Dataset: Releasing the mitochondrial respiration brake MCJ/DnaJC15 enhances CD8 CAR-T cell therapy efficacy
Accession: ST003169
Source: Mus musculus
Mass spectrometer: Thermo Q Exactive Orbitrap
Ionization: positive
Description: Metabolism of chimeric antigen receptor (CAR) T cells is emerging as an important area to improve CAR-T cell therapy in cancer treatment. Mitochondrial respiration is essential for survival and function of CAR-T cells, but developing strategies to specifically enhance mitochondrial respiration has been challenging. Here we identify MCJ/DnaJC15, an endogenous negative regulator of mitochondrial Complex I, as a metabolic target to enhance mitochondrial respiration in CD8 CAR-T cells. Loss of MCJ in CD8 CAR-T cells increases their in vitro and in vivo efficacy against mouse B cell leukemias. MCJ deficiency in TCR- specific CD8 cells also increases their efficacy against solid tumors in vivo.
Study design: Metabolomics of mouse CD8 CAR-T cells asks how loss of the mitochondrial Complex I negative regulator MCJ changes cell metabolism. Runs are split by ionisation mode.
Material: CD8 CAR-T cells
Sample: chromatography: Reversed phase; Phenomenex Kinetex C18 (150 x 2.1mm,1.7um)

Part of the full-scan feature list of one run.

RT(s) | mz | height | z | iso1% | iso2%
35 | 186.034 | 6.3e5 | - | - | -
35 | 329.447 | 6.0e5 | - | - | -
35 | 247.958 | 5.9e5 | - | - | -
35 | 410.917 | 4.9e5 | - | - | -
35 | 366.902 | 4.8e5 | - | - | -
35 | 299.912 | 1.2e6 | - | - | -
35 | 513.899 | 1.1e6 | - | - | -
35 | 442.897 | 9.7e5 | - | - | -
35 | 361.909 | 8.4e5 | - | - | -
35 | 259.968 | 8.3e5 | - | - | -
35 | 308.947 | 8.2e5 | - | - | -
35 | 427.920 | 7.9e5 | - | - | -
35 | 409.909 | 7.7e5 | - | - | -
35 | 122.028 | 7.0e5 | - | - | -
35 | 409.933 | 6.3e5 | - | - | -
35 | 211.937 | 6.3e5 | - | - | -
35 | 566.892 | 5.8e5 | - | - | -
35 | 467.583 | 5.7e5 | - | - | -
35 | 236.464 | 5.6e5 | - | - | -
35 | 276.469 | 5.2e5 | - | - | -
35 | 365.922 | 5.0e5 | - | - | -
35 | 453.896 | 4.8e5 | - | - | -
35 | 315.433 | 4.6e5 | - | - | -
35 | 185.050 | 4.5e5 | - | - | -
35 | 370.956 | 4.2e5 | - | - | -
35 | 312.930 | 4.0e5 | - | - | -
35 | 419.422 | 1.1e6 | - | - | -
35 | 458.418 | 1.1e6 | - | - | -
35 | 329.430 | 1.0e6 | - | - | -
35 | 221.995 | 9.0e5 | - | - | -
35 | 463.410 | 7.5e5 | - | - | -
35 | 421.417 | 7.3e5 | - | - | -
35 | 478.918 | 7.1e5 | - | - | -
35 | 426.251 | 6.9e5 | - | - | -
35 | 486.884 | 5.4e5 | - | - | -
35 | 134.039 | 5.3e5 | - | - | -
35 | 511.881 | 5.3e5 | - | - | -
35 | 404.598 | 5.1e5 | - | - | -
35 | 516.873 | 5.0e5 | - | - | -
36 | 274.466 | 1.0e6 | - | - | -
36 | 541.894 | 9.7e5 | - | - | -
36 | 342.448 | 9.3e5 | - | - | -
36 | 280.451 | 9.2e5 | - | - | -
36 | 495.889 | 8.3e5 | - | - | -
36 | 499.902 | 7.7e5 | - | - | -
36 | 359.443 | 7.3e5 | - | - | -
36 | 435.583 | 7.3e5 | - | - | -
36 | 165.034 | 6.8e5 | - | - | -
36 | 603.892 | 5.3e5 | - | - | -
36 | 501.920 | 1.1e6 | - | - | -
36 | 324.438 | 1.0e6 | - | - | -
36 | 426.904 | 1.0e6 | - | - | -
36 | 323.967 | 1.0e6 | - | - | -
36 | 366.925 | 9.2e5 | - | - | -
36 | 470.911 | 8.5e5 | - | - | -
36 | 177.009 | 8.3e5 | - | - | -
36 | 428.428 | 7.9e5 | - | - | -
36 | 411.928 | 7.9e5 | - | - | -
36 | 264.960 | 7.7e5 | - | - | -
36 | 285.443 | 7.6e5 | - | - | -
36 | 212.990 | 7.5e5 | - | - | -
36 | 412.436 | 7.3e5 | - | - | -
36 | 472.415 | 6.8e5 | - | - | -
36 | 555.892 | 6.3e5 | - | - | -
36 | 381.938 | 5.7e5 | - | - | -
36 | 369.255 | 5.3e5 | - | - | -
36 | 628.890 | 5.1e5 | - | - | -
36 | 397.930 | 4.2e5 | - | - | -
36 | 389.904 | 4.1e5 | - | - | -
36 | 490.896 | 1.1e6 | - | - | -
36 | 497.907 | 1.1e6 | - | - | -
36 | 331.920 | 1.1e6 | - | - | -
36 | 372.932 | 1.1e6 | - | - | -
36 | 232.481 | 1.0e6 | - | - | -
36 | 174.034 | 9.8e5 | - | - | -
36 | 624.900 | 9.2e5 | - | - | -
36 | 185.490 | 8.7e5 | - | - | -
36 | 410.417 | 8.6e5 | - | - | -
36 | 446.245 | 8.5e5 | - | - | -
36 | 419.894 | 7.9e5 | - | - | -
36 | 552.895 | 7.7e5 | - | - | -
36 | 534.884 | 7.5e5 | - | - | -
36 | 386.435 | 6.8e5 | - | - | -
36 | 309.443 | 6.2e5 | - | - | -
36 | 617.890 | 6.1e5 | - | - | -
36 | 342.962 | 5.9e5 | - | - | -
36 | 395.267 | 5.5e5 | - | - | -
36 | 520.887 | 5.3e5 | - | - | -
36 | 134.003 | 1.1e6 | - | - | -
36 | 455.915 | 1.1e6 | - | - | -
36 | 166.971 | 1.1e6 | - | - | -
36 | 351.962 | 1.0e6 | - | - | -
36 | 208.506 | 1.0e6 | - | - | -
36 | 336.441 | 9.9e5 | - | - | -
36 | 435.909 | 9.7e5 | - | - | -
36 | 518.892 | 9.6e5 | - | - | -
36 | 331.950 | 9.5e5 | - | - | -
36 | 395.935 | 9.2e5 | - | - | -
36 | 167.024 | 9.2e5 | - | - | -
36 | 374.951 | 8.4e5 | - | - | -
